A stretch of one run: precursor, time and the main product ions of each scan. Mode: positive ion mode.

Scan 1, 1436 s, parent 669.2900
strong (>30%): 265.085 299.157 343.079 459.220 625.291
medium (5-30%): 221.080 255.192 267.218 309.123 353.163 371.170 397.164 415.179 441.170 449.329 493.410 563.073 581.326

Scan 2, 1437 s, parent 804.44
strong (>30%): 476.300 494.345 528.329 546.344
medium (5-30%): 236.115 477.302 495.296 529.341 547.313
weak (<5%): 237.125 432.436 484.431 502.400 503.500 520.349 521.308 716.398 717.506

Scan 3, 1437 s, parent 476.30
strong (>30%): 144.036 200.130 432.323
medium (5-30%): 145.058 162.061 218.153 389.259 433.259
weak (<5%): 131.051 161.110 163.096 367.223 390.240

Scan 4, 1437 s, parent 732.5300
strong (>30%): 236.089 456.342 474.377 476.326 477.307 494.319 495.337 504.341 522.357 714.312
medium (5-30%): 428.366 454.299 457.453 475.528 478.338 496.323 503.332 715.303

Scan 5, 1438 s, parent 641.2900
strong (>30%): 265.162 271.017 315.058 459.237 553.259 597.295
medium (5-30%): 177.017 221.088 283.205 309.142 353.165 371.211 397.187 415.175 440.983 465.318 491.160 623.017

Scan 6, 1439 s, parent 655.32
strong (>30%): 285.184 329.124 459.210 567.273 611.305
medium (5-30%): 221.122 223.131 241.257 265.167 309.111 353.226 371.205 391.382 415.201 441.203 479.410 523.401 637.061

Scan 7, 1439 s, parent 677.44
strong (>30%): 377.281 658.364 659.338
medium (5-30%): 359.230 378.269 395.259 481.306 535.406 536.552 617.239 618.149 633.447 657.654 660.302 661.323
weak (<5%): 331.219 596.300 614.593

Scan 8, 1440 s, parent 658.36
strong (>30%): 330.169 331.134 377.364 614.108
medium (5-30%): 223.084 287.014 309.270 310.062 321.249 373.452 393.485 395.166 398.440 443.462 460.728 462.237 641.128 642.068

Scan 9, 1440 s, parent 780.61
strong (>30%): 476.319 477.348 494.395 504.379 522.360
medium (5-30%): 236.182 478.382 495.383 496.364 502.335 503.352 505.362 520.327 521.331 523.386
weak (<5%): 470.372 528.367 546.328

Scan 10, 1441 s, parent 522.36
strong (>30%): 504.343
medium (5-30%): 236.096 503.364 505.309

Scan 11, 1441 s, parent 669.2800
strong (>30%): 221.079 299.162 343.119 459.277 581.201 625.332
medium (5-30%): 255.195 265.104 309.154 353.150 371.284 405.379 415.274 441.135 449.236 493.244 537.358 563.188

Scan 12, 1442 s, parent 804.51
strong (>30%): 476.324 494.312 528.331 546.347
medium (5-30%): 236.170 477.409 495.382 502.314 529.417 547.364
weak (<5%): 237.127 432.434 503.455 520.380 521.328 716.449 717.390

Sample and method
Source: Ostreococcus marinus
Mass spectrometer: LTQ XL
Preparation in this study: Total lipid extracts of phytoplankton cultures analysed by LC-MS on an LTQ XL in positive ion mode.
Study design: Total lipid extracts of five marine eukaryotic phytoplankton cultures were profiled by intact polar lipid mass spectrometry in positive mode. The design compares lipid profiles across different phytoplankton species, with one Pelagomonas culture grown without iron.
Extract: total lipid extract
Method: LTQ XL, positive mode
Title: Eukaryotic marine phytoplankton cultures total lipid extracts positive mode
MassIVE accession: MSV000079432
